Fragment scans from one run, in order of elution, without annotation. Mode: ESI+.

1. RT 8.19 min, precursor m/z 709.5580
350.2217; 3%
350.2680; 2%
351.2566; 2%
353.2152; 2%
353.2646; 100%
354.2702; 19%
355.2738; 3%
377.2660; 2%
379.2809; 69%
380.2850; 15%
381.2841; 2%
706.4821; 4%
707.4688; 5%

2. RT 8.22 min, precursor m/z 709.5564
149.1323; 4%
165.1256; 3%
166.0854; 3%
184.0829; 3%
185.0996; 4%
201.1547; 3%
264.8835; 3%
297.1353; 3%
305.2126; 3%
312.2163; 3%
349.2760; 3%
350.2349; 5%
350.2714; 3%
351.2630; 3%
352.2164; 3%
353.1730; 3%
353.2056; 5%
353.2693; 96%
354.2682; 22%
355.2713; 5%
377.2875; 3%
379.2799; 100%
380.2831; 26%
381.2888; 4%
413.1586; 3%
560.4755; 3%
690.4539; 3%
707.4609; 9%
707.5366; 3%

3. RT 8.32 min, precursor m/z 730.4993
91.0576; 4%
105.0673; 3%
121.1010; 4%
131.0914; 4%
143.0769; 3%
147.1000; 4%
205.1260; 5%
215.1777; 4%
219.1388; 4%
261.1498; 3%
269.1870; 3%
279.2320; 5%
306.1923; 4%
306.2780; 99%
307.2275; 4%
307.2819; 31%
308.2687; 3%
320.1667; 4%
335.2228; 3%
335.2559; 6%
338.1125; 4%
374.2660; 4%
375.2502; 8%
375.2824; 4%
376.2047; 4%
377.1894; 7%
377.2632; 73%
378.2704; 15%
379.1977; 4%
379.2818; 100%
380.2840; 5%
399.1958; 4%
419.2863; 4%
728.4438; 5%

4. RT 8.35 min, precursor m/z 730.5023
101.0586; 3%
175.1483; 4%
184.0814; 4%
191.1228; 3%
261.1435; 4%
278.2159; 5%
291.2276; 3%
297.2372; 3%
306.2767; 100%
307.2837; 24%
335.2760; 4%
338.1553; 3%
374.1964; 3%
375.2489; 8%
375.3377; 4%
377.2251; 3%
377.2635; 31%
378.2222; 4%
378.2882; 6%
379.2380; 3%
379.2821; 69%
380.2948; 4%
393.1677; 3%
413.2988; 3%
431.2046; 5%
588.6127; 4%

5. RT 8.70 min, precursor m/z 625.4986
97.0925; 3%
98.0651; 3%
103.0754; 3%
163.1455; 5%
173.1302; 6%
193.1079; 3%
196.1053; 3%
197.0272; 3%
199.1009; 3%
209.1561; 3%
212.9154; 4%
222.2294; 3%
236.0165; 3%
246.1093; 3%
248.9188; 3%
257.1858; 3%
261.2205; 3%
279.2341; 7%
285.1206; 3%
292.9127; 3%
313.1354; 3%
333.9611; 3%
334.2189; 3%
349.1190; 7%
393.9662; 3%
399.9411; 3%
415.9572; 3%
455.9956; 4%
477.9861; 8%
540.0066; 11%
541.0174; 8%
593.5004; 3%
607.4694; 4%
621.9444; 4%
622.0303; 100%
623.0317; 32%

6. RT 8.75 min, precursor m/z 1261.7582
186.0831; 6%
187.0766; 4%
204.0876; 15%
366.0725; 4%
366.1400; 100%
367.1432; 28%
933.4623; 4%

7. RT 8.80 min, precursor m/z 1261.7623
90.0843; 2%
145.0638; 2%
186.0752; 5%
204.0888; 14%
205.0887; 2%
366.1387; 100%
367.1422; 11%
368.1439; 4%
572.5013; 3%

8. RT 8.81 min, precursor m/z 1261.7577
138.0504; 2%
144.0623; 2%
168.0443; 2%
204.0559; 3%
204.0851; 12%
205.0839; 4%
366.1374; 100%
367.1424; 22%
368.1435; 6%
528.2477; 2%
572.5356; 3%

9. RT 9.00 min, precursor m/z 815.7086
87.0463; 5%
89.0631; 5%
103.0768; 4%
107.0664; 5%
125.0035; 5%
133.0924; 4%
143.1113; 5%
145.1301; 4%
147.0998; 14%
160.1238; 4%
161.1188; 9%
177.1188; 7%
184.0068; 5%
184.0733; 100%
185.0756; 11%
191.1350; 4%
279.1822; 5%
307.2309; 5%
341.2320; 4%
379.2833; 5%
520.2673; 5%

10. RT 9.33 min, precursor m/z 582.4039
105.0709; 3%
107.0844; 4%
123.0806; 3%
133.1013; 9%
135.1160; 4%
139.1093; 3%
145.0996; 6%
147.1142; 4%
151.1465; 4%
157.1031; 5%
159.1167; 4%
171.1137; 6%
175.1472; 6%
179.1478; 4%
181.1021; 4%
183.1140; 4%
196.1294; 3%
208.1246; 3%
215.1431; 3%
217.1941; 8%
221.1533; 4%
227.1148; 4%
235.2036; 9%
253.2163; 7%
254.2170; 3%
271.1109; 4%
271.1373; 3%
275.1842; 3%
284.1077; 4%
286.0897; 5%
286.1315; 23%
287.1302; 4%
299.0901; 5%
299.1391; 100%
300.1431; 13%
569.2327; 4%

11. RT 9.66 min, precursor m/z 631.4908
111.0822; 4%
147.1176; 9%
163.1477; 4%
177.1275; 3%
183.1013; 3%
186.0959; 4%
195.0700; 4%
209.1161; 4%
223.1466; 3%
242.1545; 3%
321.2378; 41%
322.2475; 5%
333.2389; 100%
334.2421; 9%
335.2505; 4%
336.2544; 4%
520.4418; 4%
629.4639; 5%

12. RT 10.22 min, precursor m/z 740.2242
99.0797; 13%
115.0739; 25%
117.0912; 56%
118.0987; 8%
133.0841; 9%
137.1087; 8%
157.1219; 43%
166.1265; 16%
173.1213; 9%
175.1335; 86%
176.1353; 7%
186.1251; 15%
197.1166; 7%
215.1610; 14%
233.1749; 100%
234.1790; 9%
251.1876; 14%
273.2005; 9%
291.2193; 26%
300.2350; 7%
309.2303; 7%
349.2553; 18%
367.2661; 8%
389.2520; 16%
407.2972; 9%
425.3105; 8%
447.2906; 18%
483.3574; 9%
505.3293; 18%
541.3945; 10%
563.3784; 16%
564.3797; 7%
616.4623; 10%
621.4193; 10%
674.5004; 7%
679.4596; 11%

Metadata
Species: Mus musculus
Acquired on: maXis
Study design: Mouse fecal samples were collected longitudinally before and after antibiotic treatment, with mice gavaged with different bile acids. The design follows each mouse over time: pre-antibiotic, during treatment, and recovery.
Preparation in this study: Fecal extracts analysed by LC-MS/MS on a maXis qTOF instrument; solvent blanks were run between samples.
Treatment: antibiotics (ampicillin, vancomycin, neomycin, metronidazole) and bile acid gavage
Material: feces
Time: 48 hours
Method: maXis qTOF, LC-MS/MS
Study: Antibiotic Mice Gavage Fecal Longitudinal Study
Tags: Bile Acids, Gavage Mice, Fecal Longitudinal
